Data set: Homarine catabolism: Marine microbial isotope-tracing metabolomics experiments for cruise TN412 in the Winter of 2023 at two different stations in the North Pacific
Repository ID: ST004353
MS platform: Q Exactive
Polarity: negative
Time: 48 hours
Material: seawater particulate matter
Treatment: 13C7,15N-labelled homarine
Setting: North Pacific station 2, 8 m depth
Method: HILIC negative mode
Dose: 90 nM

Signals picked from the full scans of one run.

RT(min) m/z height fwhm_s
12.02 101.060 1.4e5 60
12.02 135.067 1.0e5 50
12.02 94.913 4.7e4 21
12.02 135.038 4.6e4 37
12.02 187.073 3.9e4 24
12.03 61.017 4.1e5 6
12.03 108.032 4.3e4 10
12.03 192.972 4.2e4 20
12.03 134.054 4.1e4 9
12.05 140.965 3.1e5 98
12.05 180.958 2.1e5 78
12.05 61.036 7.1e4 22
12.06 89.013 2.0e5 11
12.06 214.081 1.3e5 25
12.06 255.233 1.2e5 116
12.06 100.039 1.0e5 55
12.06 117.020 7.6e4 8
12.06 87.019 5.0e4 29
12.06 118.004 4.8e4 15
12.08 88.003 5.0e4 32
12.08 164.057 4.9e4 16
12.11 166.957 5.0e4 25
12.12 117.020 6.8e4 5
12.14 115.014 6.4e4 12
12.15 124.051 3.9e5 44
12.15 115.075 2.3e5 75
12.15 137.046 1.1e5 5
12.15 72.008 8.3e4 50
12.15 176.057 5.9e4 15
12.15 116.034 5.0e4 26
12.15 164.065 4.9e4 85
12.15 168.077 4.7e4 6
12.15 115.050 4.6e4 21
12.15 173.977 4.2e4 33
12.15 77.968 4.1e4 31
12.17 176.046 5.0e4 39
12.19 341.109 1.4e5 12
12.19 117.020 9.1e4 5
12.19 213.089 7.7e4 19
12.19 172.051 5.9e4 12
12.19 158.055 5.5e4 47
12.19 137.071 4.3e4 55
12.19 66.017 4.0e4 31
12.19 135.038 3.9e4 8
12.19 224.094 3.9e4 20
12.20 214.933 6.3e4 26
12.20 242.105 4.7e4 16
12.20 248.922 4.6e4 34
12.22 121.029 3.8e5 17
12.25 280.906 7.2e4 77
12.25 162.959 7.0e4 17
12.25 257.922 5.5e4 19
12.26 229.084 5.2e4 70
12.26 220.084 3.9e4 7
12.31 214.081 7.4e4 10
12.31 265.910 4.1e4 17
12.32 198.956 9.2e4 48
12.32 195.051 6.0e4 9
12.34 172.976 1.6e5 63
12.36 122.967 1.2e5 45
12.36 182.047 4.7e4 15
12.36 168.041 4.3e4 18
12.37 100.985 2.8e5 221
12.37 61.002 1.6e5 10
12.37 61.027 7.3e4 24
12.37 272.924 5.7e4 42
12.37 322.919 5.6e4 34
12.37 85.040 4.3e4 21
12.37 174.940 4.2e4 46
12.39 76.987 3.0e5 6
12.39 162.030 5.4e4 49
12.39 104.034 4.8e4 10
12.39 123.038 4.7e4 19
12.40 174.974 5.2e4 196
12.40 223.074 4.3e4 17
12.42 156.942 1.5e5 158
12.42 101.060 1.4e5 118
12.42 135.038 5.1e4 5
12.43 93.033 2.1e5 76
12.43 135.055 1.7e5 29
12.43 170.047 5.2e4 32
12.43 241.084 5.0e4 35
12.43 203.057 4.8e4 47
12.43 215.094 4.8e4 25
12.43 236.915 4.2e4 6
12.43 94.913 4.1e4 9
12.45 165.077 1.2e5 124
12.45 137.054 4.6e4 6
12.46 147.056 6.0e4 24
12.46 172.070 4.9e4 25
12.46 192.972 4.6e4 19
12.48 115.050 4.3e4 18
12.49 214.048 1.7e5 10
12.49 87.019 4.5e4 24
12.49 224.094 3.9e4 27
12.51 92.049 1.2e5 84
12.53 99.055 4.0e4 61
12.54 214.081 8.2e4 17
12.56 76.990 4.1e5 110
12.56 61.003 9.1e4 7
12.56 61.036 8.9e4 33
12.56 61.027 7.3e4 11
12.57 133.040 1.9e5 83
12.57 117.091 5.7e4 137
12.57 135.038 4.3e4 15
12.57 190.062 4.0e4 14
12.57 83.032 3.9e4 15
12.59 272.054 5.9e4 6
12.60 134.048 5.2e4 17
12.62 61.017 3.0e5 7
12.62 214.081 8.9e4 18
12.62 202.003 7.3e4 10
12.62 93.028 5.5e4 65
12.62 244.016 4.1e4 8
12.63 102.055 4.2e5 6
12.63 168.027 1.7e5 13
12.63 107.065 7.0e4 9
12.63 131.060 4.0e4 21
12.65 152.059 3.7e5 10
12.65 186.025 2.4e5 11
12.65 151.055 8.5e4 10
12.65 150.052 7.7e4 5
12.65 174.041 5.5e4 12
12.66 128.034 3.7e5 11
12.66 149.055 1.0e5 10
12.66 106.068 8.3e4 9
12.66 117.045 8.2e4 14
12.66 226.018 7.8e4 10
12.66 150.058 7.4e4 9
12.66 241.085 5.2e4 15
12.66 169.024 5.2e4 9
12.66 144.019 4.1e4 5
12.68 117.020 1.1e5 7
12.68 103.052 8.0e4 8
12.68 168.077 5.4e4 50
12.68 185.046 5.2e4 17
12.68 232.084 5.0e4 24
12.68 149.082 4.0e4 13
12.73 61.001 4.2e5 89
12.73 239.105 6.6e4 22
12.73 61.027 6.4e4 28
12.73 220.084 4.4e4 13
12.73 217.073 4.2e4 40
12.73 150.959 4.2e4 49
12.74 181.014 6.8e4 10
12.77 164.057 4.0e4 21
12.79 213.089 7.8e4 13
12.79 123.038 4.1e4 26
12.80 176.046 6.4e4 31
12.80 141.030 5.0e4 10
12.80 339.037 4.4e4 6
12.83 319.051 5.1e4 12
12.86 61.036 7.3e4 20
12.88 93.019 4.2e4 16
12.88 245.914 4.2e4 12
12.88 162.959 4.0e4 9
12.90 88.039 5.4e4 15
12.90 172.009 4.3e4 7
12.90 190.062 4.3e4 17
12.91 132.029 2.7e5 10
12.91 119.024 2.0e5 33
12.91 215.094 5.5e4 56
12.91 182.047 3.9e4 32
12.93 92.032 1.2e5 127
12.93 226.054 9.3e4 142
12.93 107.037 8.3e4 8
12.93 121.059 7.1e4 5
12.93 119.043 5.6e4 19
12.93 248.922 5.3e4 13
12.93 141.020 4.7e4 24
12.93 103.029 4.7e4 16
12.93 115.003 4.3e4 11
12.93 201.089 4.1e4 10
12.96 61.017 3.8e5 4
12.97 246.930 5.4e4 34
12.97 134.054 4.5e4 10
12.97 129.018 4.2e4 13
12.99 238.949 1.1e5 61
12.99 126.030 6.0e4 28
12.99 168.041 4.2e4 8
12.99 80.000 4.0e4 7
13.00 265.910 4.9e4 14
13.00 304.921 4.1e4 21
13.02 220.084 3.9e4 6
13.04 142.962 5.8e4 88
13.04 109.051 4.5e4 30
13.04 226.073 4.2e4 49
13.05 83.032 4.2e4 35
13.07 85.003 4.9e4 29
13.07 257.921 4.3e4 19
13.07 109.003 4.3e4 13
13.08 172.070 6.2e4 10
13.08 245.914 4.4e4 7
13.08 203.057 4.4e4 13
13.10 165.041 4.9e4 86
13.10 124.059 4.0e4 22
13.10 219.088 3.9e4 30
13.11 86.024 3.4e5 136
13.11 160.062 1.1e5 6
13.11 125.071 7.0e4 19
13.11 96.019 4.3e4 11
13.13 166.061 1.5e5 28
13.13 94.004 1.5e5 15
13.13 415.146 6.3e4 10
13.13 152.082 4.7e4 10
13.13 123.067 4.6e4 8
13.13 141.066 4.4e4 8
13.13 144.019 4.2e4 16
13.13 92.026 4.1e4 4
13.13 149.071 4.1e4 4
13.13 122.054 4.0e4 28
13.14 76.987 3.2e5 28
13.14 173.977 5.8e4 33
13.14 99.055 3.9e4 22
13.17 121.028 8.5e4 12
13.17 94.963 5.4e4 15
13.17 112.998 4.4e4 25
13.19 97.003 8.0e4 22
13.19 126.019 4.5e4 15
13.19 82.048 4.0e4 17
13.19 85.040 4.0e4 47
13.19 106.016 3.9e4 8
13.21 114.019 1.3e5 75
13.21 162.078 1.2e5 83
13.21 230.105 7.1e4 11
13.21 241.084 6.8e4 6
13.21 222.915 5.0e4 66
13.21 218.068 4.8e4 26
13.21 119.048 4.7e4 117
13.22 171.006 1.3e5 14
13.22 108.045 4.7e4 21
13.24 191.093 9.0e4 8
13.25 177.041 5.8e4 42
13.27 61.002 1.4e5 3
13.27 72.992 7.0e4 9
13.28 160.070 4.9e4 32
13.28 169.098 4.1e4 5
13.30 165.019 6.9e4 9
13.30 203.928 5.3e4 8
13.30 150.959 4.0e4 42
13.32 117.018 4.0e5 8
13.32 147.029 1.2e5 13
13.32 61.027 6.8e4 24
13.32 153.030 4.8e4 17
13.32 151.070 4.7e4 19
13.32 122.024 4.7e4 18
13.32 123.067 4.4e4 28
13.33 93.019 4.1e4 33
13.33 178.073 4.1e4 10
13.35 111.019 2.0e5 138
13.35 172.051 7.6e4 9
13.35 242.105 6.4e4 40
13.35 229.084 6.0e4 71
13.35 224.094 5.8e4 20
13.35 232.084 5.5e4 32
13.35 167.057 5.4e4 65
13.35 218.105 5.2e4 33
13.35 149.083 5.1e4 8
13.35 227.105 4.7e4 20
13.35 141.020 4.3e4 25
13.35 92.013 3.9e4 14
13.36 143.035 8.5e4 25
13.36 190.062 4.3e4 24
13.38 61.017 4.1e5 9
13.38 192.972 6.5e4 82
13.38 144.975 5.6e4 20
13.38 87.019 5.0e4 97
13.40 61.001 1.5e5 5
13.40 214.081 9.1e4 53
13.40 61.036 8.8e4 55
13.40 96.044 5.2e4 24
13.40 162.959 4.3e4 32
13.41 120.019 1.5e5 38
13.41 66.017 5.9e4 92
13.44 146.054 9.2e4 10
13.44 199.062 5.6e4 27
13.44 137.054 4.9e4 36
13.47 61.017 2.7e5 22
13.47 248.922 4.6e4 21
13.49 145.013 8.6e4 9
13.51 61.017 4.2e5 4
13.51 158.055 5.2e4 81
13.51 304.921 5.0e4 26
13.51 139.062 4.9e4 9
13.51 131.061 4.0e4 7
13.52 133.040 1.8e5 17
13.52 182.047 5.2e4 43
13.52 220.084 4.1e4 5
13.52 338.896 3.9e4 8
13.54 101.023 8.3e4 16
13.54 164.057 3.9e4 17
13.55 61.004 6.7e4 16
13.57 174.940 4.4e4 133
13.58 214.081 1.0e5 23
13.58 205.159 7.8e4 43
13.58 61.027 7.4e4 22
13.58 169.098 3.9e4 8
13.60 101.035 5.1e4 38
13.60 265.910 5.1e4 32
13.60 173.977 4.0e4 12
13.62 61.005 6.7e4 14
13.62 257.921 5.5e4 34
13.63 119.035 7.4e4 8
13.63 170.047 6.9e4 8
13.63 187.073 5.0e4 16
13.63 134.054 4.3e4 25
13.63 61.037 3.9e4 11
13.66 115.075 1.9e5 49
13.66 137.071 5.2e4 26
13.66 237.124 4.0e4 11
13.69 280.906 6.8e4 91
13.69 69.016 4.6e4 9
13.72 89.023 8.8e4 12
13.75 61.017 1.7e5 8
13.75 134.981 1.5e5 133
13.75 117.020 1.3e5 7
13.75 135.030 1.1e5 14
13.75 210.078 9.4e4 6
13.75 207.088 5.5e4 23
13.75 144.019 4.9e4 7
13.75 168.077 4.8e4 18
13.75 160.070 4.2e4 16
13.77 121.040 3.3e5 103
13.77 138.066 3.0e5 56
13.77 134.071 2.0e5 26
13.77 110.043 1.7e5 10
13.77 152.046 1.4e5 26
13.77 100.039 1.3e5 134
13.77 98.035 1.2e5 26
13.77 120.019 1.2e5 14
13.77 213.089 9.5e4 26
13.77 84.027 9.2e4 25
13.77 203.093 8.5e4 72
13.77 93.045 8.2e4 8
13.77 170.047 7.1e4 4
13.77 141.030 6.5e4 3
13.77 116.034 6.3e4 65
13.77 255.100 6.0e4 49
13.77 146.046 5.9e4 8
13.77 83.032 5.8e4 7
13.77 241.084 5.5e4 23
13.77 149.082 5.2e4 34
13.77 119.043 4.5e4 12
13.77 107.060 4.0e4 4
13.77 197.083 4.0e4 19
13.77 139.062 3.9e4 7
13.79 92.013 4.3e4 16
13.82 76.987 3.1e5 9
13.82 237.124 5.4e4 68
13.86 112.998 4.4e4 20
13.86 144.974 4.1e4 18
13.88 214.081 7.5e4 17
13.89 190.062 4.5e4 22
13.92 165.019 3.0e5 10
13.92 103.003 1.5e5 12
13.94 121.029 1.3e5 14
13.94 71.013 6.2e4 87
13.94 229.084 4.9e4 26
13.96 243.100 8.9e4 6
13.96 115.003 7.0e4 11
13.96 134.017 4.3e4 7
13.99 179.056 1.9e5 13
13.99 153.030 4.5e4 9
13.99 83.032 3.9e4 32
14.00 149.035 6.2e4 123
14.00 123.067 4.5e4 26
14.02 322.919 4.9e4 89
14.03 107.037 1.1e5 6
14.03 117.020 9.2e4 10
14.03 214.933 6.4e4 79
14.03 220.084 4.1e4 12
14.06 72.008 7.0e4 71
14.06 119.043 4.3e4 7
14.08 181.014 4.0e4 5
14.13 214.081 9.0e4 13
14.14 164.082 1.2e5 39
14.14 178.073 6.2e4 12
14.14 215.094 5.2e4 23
14.14 164.065 5.2e4 73
14.14 168.077 4.7e4 36
14.14 182.047 4.4e4 8
14.16 117.020 1.2e5 13
14.16 211.074 6.6e4 9
14.16 239.105 6.3e4 21
14.16 118.004 5.6e4 91
14.16 112.998 5.5e4 14
14.16 226.073 4.9e4 44
14.16 115.050 4.8e4 45
14.16 61.037 4.1e4 13
14.17 155.045 4.4e4 13
14.17 201.089 4.0e4 12
14.19 80.024 4.7e4 12
14.19 125.071 3.9e4 21
14.20 61.036 8.0e4 18
14.20 257.921 5.1e4 11
14.22 61.004 5.8e4 22
14.22 248.922 5.6e4 8
14.22 141.066 5.0e4 66
14.23 111.019 1.8e5 14
14.23 146.024 4.1e4 13
